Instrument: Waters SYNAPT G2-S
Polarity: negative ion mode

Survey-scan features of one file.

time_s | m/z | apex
19 | 696.741 | 1.9e2
20 | 399.869 | 4.6e2
20 | 528.857 | 3.5e2
20 | 398.899 | 2.4e2
20 | 732.714 | 1.9e2
21 | 246.888 | 3.2e2
21 | 576.862 | 2.2e2
21 | 458.879 | 1.8e2
22 | 654.843 | 3.8e2
22 | 254.926 | 3.7e2
22 | 598.850 | 3.0e2
22 | 152.913 | 2.8e2
22 | 332.873 | 2.7e2
22 | 516.832 | 2.6e2
22 | 488.835 | 2.5e2
22 | 648.763 | 2.3e2
22 | 618.826 | 2.1e2
24 | 444.868 | 7.1e2
24 | 379.820 | 3.8e2
24 | 786.742 | 3.5e2
24 | 330.914 | 3.0e2
24 | 148.920 | 2.8e2
24 | 256.911 | 2.6e2
24 | 114.990 | 2.0e2
24 | 596.848 | 1.9e2
25 | 566.778 | 3.6e2
25 | 428.900 | 3.4e2
25 | 237.871 | 2.9e2
25 | 240.930 | 2.7e2
26 | 582.882 | 4.3e2
26 | 680.765 | 3.3e2
26 | 702.783 | 2.9e2
26 | 323.860 | 2.1e2
26 | 718.761 | 1.7e2
27 | 329.872 | 5.0e2
27 | 694.747 | 2.5e2
27 | 360.876 | 2.4e2
27 | 712.735 | 1.7e2
28 | 308.897 | 4.6e2
28 | 462.776 | 3.5e2
